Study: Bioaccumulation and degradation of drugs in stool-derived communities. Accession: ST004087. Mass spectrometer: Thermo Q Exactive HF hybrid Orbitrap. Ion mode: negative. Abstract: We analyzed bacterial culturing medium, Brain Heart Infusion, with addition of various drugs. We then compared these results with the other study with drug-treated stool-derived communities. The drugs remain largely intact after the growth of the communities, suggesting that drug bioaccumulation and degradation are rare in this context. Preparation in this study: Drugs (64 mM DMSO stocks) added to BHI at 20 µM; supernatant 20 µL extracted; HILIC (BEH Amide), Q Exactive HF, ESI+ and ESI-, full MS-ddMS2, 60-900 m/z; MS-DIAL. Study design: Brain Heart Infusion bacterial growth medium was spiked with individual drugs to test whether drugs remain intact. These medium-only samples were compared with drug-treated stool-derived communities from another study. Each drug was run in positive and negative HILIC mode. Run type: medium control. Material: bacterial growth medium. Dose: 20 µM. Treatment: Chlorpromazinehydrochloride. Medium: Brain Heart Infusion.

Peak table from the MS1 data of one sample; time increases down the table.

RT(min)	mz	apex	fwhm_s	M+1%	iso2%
2.11	375.121	2.0e5	3	-	-
2.11	145.991	1.9e5	4	-	-
2.11	539.267	1.9e5	3	-	-
2.11	188.035	1.5e5	2	-	-
2.11	441.236	9.9e5	3	19	-
2.11	493.188	4.3e5	2	-	-
2.11	498.257	1.9e5	3	-	-
2.11	264.076	1.8e5	2	-	-
2.11	303.050	1.8e5	3	-	-
2.11	125.035	1.6e5	3	-	-
2.11	135.030	1.5e5	3	-	-
2.11	413.004	1.4e5	3	-	-
2.11	501.186	1.4e5	2	-	-
2.12	245.114	1.0e6	5	-	-
2.12	259.130	8.0e5	7	11	-
2.12	234.101	7.2e5	3	-	-
2.12	211.028	3.7e5	19	-	-
2.12	153.066	3.6e5	2	-	-
2.12	100.003	2.9e5	4	-	-
2.12	281.125	2.2e5	2	-	-
2.12	454.232	1.6e5	2	-	-
2.12	94.980	1.6e5	3	-	-
2.12	285.157	1.5e5	2	-	-
2.13	261.055	7.9e5	3	9	-
2.13	61.987	6.0e5	5	-	-
2.13	358.181	4.2e5	7	20	-
2.13	671.306	3.3e5	3	34	-
2.13	348.193	3.0e5	2	-	-
2.13	429.218	2.3e5	4	31	-
2.13	385.246	2.1e5	3	-	-
2.13	361.137	1.7e5	3	-	-
2.13	692.400	1.7e5	2	-	-
2.13	440.201	1.6e5	4	-	-
2.13	468.247	1.6e5	3	-	-
2.13	330.113	1.5e5	2	-	-
2.13	443.178	1.4e5	3	-	-
2.13	681.347	1.3e5	3	-	-
2.13	445.246	1.3e5	5	-	-
2.13	314.184	1.5e6	2	12	-
2.13	342.167	1.1e6	3	15	-
2.13	139.984	1.0e6	3	-	-
2.13	322.131	3.5e5	2	23	-
2.13	264.088	3.5e5	3	-	-
2.13	203.067	3.0e5	6	-	-
2.13	412.134	2.4e5	3	-	-
2.13	392.220	2.0e5	5	26	-
2.13	128.959	1.7e5	10	-	-
2.13	587.330	1.6e5	3	-	-
2.13	456.160	1.4e5	2	-	-
2.14	295.112	8.5e5	3	16	-
2.14	219.008	5.3e5	3	-	-
2.14	526.234	3.9e5	3	-	-
2.14	317.135	2.1e5	3	-	-
2.14	415.220	2.0e5	4	-	-
2.14	362.209	1.6e5	2	-	-
2.14	678.384	1.5e5	3	-	-
2.15	195.113	2.0e5	2	-	-
2.16	344.146	9.0e5	2	14	-
2.16	302.151	6.4e5	2	-	-
2.16	424.184	6.1e5	2	19	-
2.16	378.143	6.0e5	4	-	-
2.16	61.987	4.6e5	3	-	-
2.16	333.029	3.2e5	2	-	-
2.16	536.263	3.1e5	2	29	-
2.16	477.272	2.9e5	2	-	-
2.16	367.163	2.5e5	2	-	-
2.16	215.140	2.3e5	2	-	-
2.16	233.165	2.2e5	3	-	-
2.16	280.083	1.8e5	2	-	-
2.16	309.121	1.6e5	4	-	-
2.16	560.321	1.4e5	2	-	-
2.16	246.146	1.4e5	2	-	-
2.16	437.277	1.1e6	6	22	-
2.16	296.100	5.9e5	2	-	-
2.16	428.202	3.2e5	3	-	-
2.16	505.194	2.4e5	6	27	-
2.16	522.330	2.3e5	4	35	-
2.16	579.352	2.1e5	2	-	-
2.16	552.268	1.9e5	2	-	-
2.16	431.230	1.7e5	6	-	-
2.16	183.092	1.6e5	2	-	-
2.17	360.196	6.1e5	5	19	-
2.17	246.098	3.3e5	9	-	-
2.17	603.265	2.9e5	2	-	-
2.17	397.246	2.5e5	5	27	-
2.17	383.194	2.0e5	10	-	-
2.17	535.278	1.8e5	2	-	-
2.17	399.262	1.6e5	4	-	-
2.18	343.149	3.0e5	2	-	-
2.18	219.089	2.9e5	2	-	-
2.18	396.172	2.8e5	2	-	-
2.19	151.060	4.2e5	3	-	-
2.19	197.066	3.7e5	3	-	-
2.19	133.015	2.8e5	2	-	-
2.19	151.039	1.8e5	2	-	-
2.19	207.836	1.5e6	2	-	-
2.19	486.203	3.6e5	2	-	-
2.19	256.822	3.2e5	2	-	-
2.19	257.151	3.0e5	2	-	-
2.19	219.845	3.0e5	3	-	-
2.19	258.819	2.7e5	3	-	-
2.19	419.170	2.0e5	3	-	-
2.20	376.152	1.5e6	2	-	-
2.20	188.015	1.2e6	2	-	-
2.20	162.878	1.1e6	3	-	-
2.20	193.815	9.3e5	3	-	-
2.20	227.049	7.6e5	3	-	-
2.20	545.283	6.2e5	3	-	-
2.20	302.162	6.1e5	1	-	-
2.20	344.219	5.4e5	4	-	-
2.20	209.833	4.5e5	2	-	-
2.20	125.872	4.5e5	3	-	-
2.20	290.104	3.9e5	6	-	-
2.20	228.088	3.9e5	3	-	-
2.20	221.902	3.7e5	3	-	-
2.20	426.236	3.6e5	3	-	-
2.20	283.082	2.8e5	2	-	-
2.20	386.194	2.8e5	2	-	-
2.20	382.193	2.8e5	2	-	-
2.20	353.147	2.8e5	1	-	-
2.20	435.238	2.6e5	2	-	-
2.20	473.254	2.6e5	4	-	-
2.20	172.842	2.5e5	5	-	-
2.20	295.052	2.4e5	3	-	-
2.20	134.864	2.4e5	6	-	-
2.20	413.205	2.3e5	8	-	-
2.20	127.869	2.3e5	3	-	-
2.20	401.204	2.1e5	4	-	-
2.20	333.130	1.9e5	5	-	-
2.20	241.041	1.8e5	3	-	-
2.20	163.846	1.7e5	3	-	-
2.20	388.209	1.5e5	2	-	-
2.20	462.212	1.3e5	2	-	-
2.21	392.106	1.5e6	2	17	29
2.21	402.119	1.4e6	2	-	-
2.21	256.119	1.4e6	3	19	-
2.21	302.151	1.3e6	2	23	-
2.21	350.185	1.3e6	4	25	-
2.21	463.197	1.1e6	2	22	23
2.21	180.066	1.1e6	3	-	-
2.21	165.836	9.6e5	5	-	-
2.21	338.139	8.5e5	1	-	-
2.21	592.292	8.1e5	2	-	-
2.21	259.049	7.9e5	2	-	-
2.21	380.196	7.8e5	2	-	-
2.21	162.830	7.8e5	2	-	-
2.21	230.114	7.7e5	3	-	-
2.21	266.091	6.9e5	3	-	-
2.21	197.012	6.7e5	5	-	-
2.21	162.847	6.7e5	4	-	-
2.21	324.157	6.1e5	3	-	-
2.21	164.796	5.9e5	5	-	-
2.21	92.927	5.7e5	5	-	-
2.21	338.128	5.7e5	2	-	-
2.21	374.115	5.2e5	2	-	-
2.21	602.332	4.7e5	2	-	-
2.21	272.125	4.5e5	3	-	-
2.21	98.798	4.4e5	2	-	-
2.21	94.924	4.3e5	5	-	-
2.21	360.133	4.2e5	3	-	-
2.21	230.067	4.1e5	3	-	-
2.21	164.876	3.6e5	4	-	-
2.21	320.125	3.6e5	1	-	-
2.21	214.072	3.5e5	7	-	-
2.21	292.096	3.4e5	3	-	-
2.21	132.867	3.2e5	5	-	-
2.21	98.800	3.2e5	2	-	-
2.21	201.088	3.2e5	3	-	-
2.21	192.033	3.2e5	2	-	-
2.21	594.289	2.7e5	2	-	-
2.21	293.091	2.6e5	2	-	-
2.21	308.102	2.4e5	4	-	-
2.21	301.141	2.3e5	3	-	-
2.21	348.193	2.3e5	3	-	-
2.21	285.076	2.3e5	3	-	-
2.21	315.156	2.1e5	8	-	-
2.21	158.850	2.1e5	5	-	-
2.21	498.257	2.0e5	3	-	-
2.21	226.119	1.9e5	2	-	-
2.21	66.283	1.9e5	3	-	-
2.21	415.163	1.8e5	3	-	-
2.21	211.874	1.8e5	3	-	-
2.21	359.146	1.6e5	3	-	-
2.21	246.044	1.6e5	6	-	-
2.21	111.008	1.5e5	3	-	-
2.21	233.060	1.5e5	4	-	-
2.21	199.753	1.4e5	2	-	-
2.21	564.260	1.3e6	3	32	41
2.21	427.220	1.1e6	2	-	-
2.21	687.421	1.0e6	2	42	-
2.21	177.040	9.2e5	3	-	-
2.21	132.946	7.5e5	4	-	-
2.21	300.157	6.9e5	3	-	-
2.21	166.017	6.3e5	2	-	-
2.21	407.113	5.8e5	2	-	-
2.21	116.017	4.1e5	3	-	-
2.21	234.044	3.6e5	3	-	-
2.21	174.839	3.5e5	3	-	-
2.21	183.015	3.5e5	3	-	-
2.21	127.025	3.0e5	2	-	-
2.21	269.037	2.9e5	2	-	-
2.21	469.231	2.8e5	3	-	-
2.21	268.089	2.8e5	2	-	-
2.21	256.059	2.6e5	3	-	-
2.21	189.030	2.2e5	2	-	-
2.21	185.031	2.2e5	3	-	-
2.21	83.529	2.1e5	3	-	-
2.21	384.170	2.1e5	2	-	-
2.21	301.070	2.1e5	3	-	-
2.21	289.141	2.0e5	5	-	-
2.21	320.135	1.9e5	2	-	-
2.21	302.066	1.8e5	3	-	-
2.21	232.119	1.8e5	5	-	-
2.21	66.284	1.7e5	3	-	-
2.21	451.140	1.7e5	2	-	-
2.21	74.535	1.6e5	2	-	-
2.21	137.035	1.4e5	3	-	-
2.21	168.836	1.4e5	3	-	-
2.22	427.185	1.5e6	5	21	35
2.22	208.934	1.4e6	3	-	-
2.22	153.868	1.1e6	4	-	-
2.22	453.195	8.8e5	2	-	-
2.22	417.218	8.6e5	2	-	-
2.22	155.865	7.7e5	4	-	-
2.22	557.332	7.0e5	1	-	-
2.22	210.931	6.8e5	2	-	-
2.22	159.845	6.6e5	5	-	-
2.22	482.299	4.2e5	3	-	-
2.22	651.325	4.1e5	2	-	-
2.22	274.141	4.1e5	2	-	-
2.22	230.153	4.0e5	3	-	-
2.22	174.946	4.0e5	3	-	-
2.22	319.094	3.7e5	4	-	-
2.22	185.165	3.7e5	4	-	-
2.22	455.192	3.6e5	2	-	-
2.22	227.033	3.6e5	3	-	-
2.22	285.146	2.6e5	3	-	-
2.22	168.832	2.5e5	3	-	-
2.22	89.969	2.4e5	2	-	-
2.22	407.207	2.3e5	5	-	-
2.22	302.560	2.2e5	3	-	-
2.22	551.284	2.1e5	3	-	-
2.22	157.862	2.0e5	3	-	-
2.22	270.146	2.0e5	2	-	-
2.22	266.129	1.7e5	3	-	-
2.22	166.836	1.7e5	3	-	-
2.22	74.536	1.7e5	2	-	-
2.22	482.262	1.5e5	4	-	-
2.23	134.894	1.1e6	4	-	-
2.23	290.139	7.4e5	3	-	-
2.23	372.144	5.3e5	2	-	-
2.23	136.891	3.9e5	4	-	-
2.23	328.113	2.8e5	3	-	-
2.23	264.099	2.3e5	3	-	-
2.23	219.008	2.2e5	2	-	-
2.23	300.076	2.2e5	2	-	-
2.23	374.141	1.6e5	3	-	-
2.23	315.057	1.1e6	3	-	-
2.23	368.102	6.4e5	3	23	-
2.23	327.135	5.8e5	2	-	-
2.23	70.945	4.9e5	3	-	-
2.23	314.063	4.3e5	3	-	-
2.23	279.099	3.1e5	3	-	-
2.23	261.055	2.8e5	3	-	-
2.23	363.112	2.7e5	2	-	-
2.23	78.958	1.9e5	3	-	-
2.24	82.971	1.2e6	3	-	-
2.24	329.127	1.2e6	3	18	36
2.24	332.126	5.3e5	3	-	-
2.24	142.972	4.4e5	3	-	-
2.24	140.975	4.0e5	3	-	-
2.24	72.942	3.8e5	4	-	-
2.24	195.976	3.2e5	3	-	-
2.24	87.972	2.9e5	2	-	-
2.24	193.979	2.0e5	2	-	-
2.24	144.969	1.5e5	2	-	-
2.25	251.059	6.2e5	2	-	-
2.25	215.082	3.6e5	2	-	-
2.26	200.067	9.9e5	2	-	-
2.26	328.094	8.8e5	2	-	-
2.26	238.041	7.2e5	2	-	-
2.26	170.056	6.6e5	3	-	-
2.26	221.024	6.4e5	2	-	-
2.26	373.177	5.9e5	1	-	-
2.26	299.102	5.3e5	4	-	-
2.26	370.154	5.3e5	5	-	-
2.26	309.109	3.2e5	2	-	-
2.26	228.037	2.9e5	4	-	-
2.26	451.179	1.6e5	5	-	-
2.26	286.141	1.5e6	2	12	-
2.26	245.114	1.4e6	2	-	-
2.26	205.839	1.2e6	1	-	-
2.26	369.178	1.2e6	2	-	-
2.26	259.816	1.1e6	1	-	-
2.26	182.031	1.1e6	3	-	-
2.26	300.157	1.0e6	2	-	-
2.26	207.836	1.0e6	1	-	-
2.26	252.057	9.3e5	2	-	-
2.26	368.087	8.8e5	2	-	-
2.26	231.098	7.7e5	4	-	-
2.26	164.874	7.5e5	1	-	-
2.26	247.049	6.9e5	2	-	-
2.26	527.192	6.3e5	2	-	-
2.26	488.262	6.1e5	4	-	-
2.26	334.177	5.6e5	3	-	-
2.26	152.002	5.4e5	2	-	-
2.26	112.895	5.1e5	2	-	-
2.26	423.181	4.6e5	2	-	-
2.26	330.167	4.5e5	3	-	-
2.26	483.246	4.2e5	5	-	-
2.26	320.102	4.2e5	2	-	-
2.26	239.044	4.1e5	3	-	-
2.26	257.114	4.0e5	2	-	-
2.26	407.152	3.9e5	2	-	-
2.26	462.246	3.9e5	2	-	-
2.26	221.033	3.6e5	2	-	-
2.26	322.118	3.5e5	2	-	-
2.26	209.833	3.4e5	1	-	-
2.26	449.181	3.3e5	2	-	-
2.26	112.040	3.2e5	2	-	-
2.26	252.112	3.2e5	3	-	-
2.26	256.822	3.1e5	1	-	-
2.26	425.193	2.8e5	3	-	-
2.26	212.056	2.7e5	2	-	-
2.26	247.076	2.7e5	2	-	-
2.26	491.214	2.6e5	2	-	-
2.26	247.039	2.5e5	3	-	-
2.26	386.157	2.3e5	5	-	-
2.26	186.077	2.1e5	3	-	-
2.26	355.163	2.0e5	2	-	-
2.26	144.066	2.0e5	17	-	-
2.26	373.188	2.0e5	2	-	-
2.26	443.287	1.9e5	2	-	-
2.26	217.083	1.8e5	3	-	-
2.26	146.045	1.8e5	6	-	-
2.26	114.055	1.7e5	4	-	-
2.26	301.151	1.7e5	3	-	-
2.26	316.060	1.6e5	3	-	-
2.26	479.264	1.6e5	3	-	-
2.26	275.125	1.3e5	3	-	-
2.27	405.155	1.3e6	2	-	-
2.27	366.180	1.1e6	2	-	-
2.27	316.152	6.0e5	2	-	-
2.27	466.231	5.7e5	2	-	-
2.27	457.163	5.4e5	2	-	-
2.27	352.128	4.7e5	1	-	-
2.27	495.205	4.7e5	2	-	-
2.27	442.231	4.5e5	3	-	-
2.27	231.931	4.1e5	2	-	-
2.27	193.090	1.9e5	2	-	-
2.27	333.167	1.6e5	2	-	-
2.28	314.209	1.4e6	2	-	-
2.28	215.067	5.4e5	2	-	-
2.28	352.945	5.3e5	2	-	-
2.28	239.059	5.2e5	2	-	-
2.28	183.082	3.1e5	5	-	-
2.28	95.809	2.9e5	2	-	-
2.28	88.003	1.7e5	5	-	-
2.28	445.128	1.4e6	1	-	-
2.28	238.004	1.3e6	2	-	-
2.28	279.012	1.0e6	2	-	-
2.28	379.162	6.8e5	2	-	-
2.28	551.320	6.6e5	3	24	-
2.28	360.977	5.4e5	2	-	-
2.28	210.077	5.1e5	3	-	-
2.28	240.001	4.0e5	2	-	-
2.28	95.807	3.5e5	2	-	-
2.28	332.165	3.3e5	2	-	-
2.28	310.002	3.2e5	2	-	-
2.28	415.202	3.2e5	6	-	-
2.28	196.072	3.0e5	4	-	-
2.28	72.008	1.3e5	2	-	-
2.29	467.191	1.4e6	2	22	-
2.29	406.118	1.3e6	2	-	-
2.29	184.072	9.2e5	4	-	-
2.29	241.038	5.7e5	2	-	-
2.29	165.068	5.0e5	2	-	-
2.29	116.050	4.4e5	2	-	-
2.29	208.114	3.6e5	2	-	-
2.29	451.068	3.6e5	2	-	-
2.29	405.927	3.3e5	2	-	-
2.29	325.000	2.8e5	1	-	-
2.29	236.104	2.8e5	2	-	-
2.29	321.966	2.8e5	2	-	-
2.29	551.153	2.5e5	2	-	-
2.29	62.009	2.3e5	2	-	-
2.29	233.155	2.2e5	16	-	-
2.29	62.008	2.1e5	2	-	-
2.29	312.193	1.9e5	2	-	-
2.29	323.963	1.8e5	2	-	-
2.30	291.146	1.5e6	3	18	-
2.30	417.226	1.1e6	2	30	-
2.30	454.967	5.6e5	2	-	-
2.30	120.927	5.5e5	4	-	-
2.30	242.078	5.2e5	3	-	-
2.30	238.131	3.8e5	2	-	-
2.30	417.954	3.6e5	2	-	-
2.30	535.030	3.1e5	2	-	-
2.30	342.178	3.0e5	2	-	-
2.30	543.190	1.8e5	3	-	-
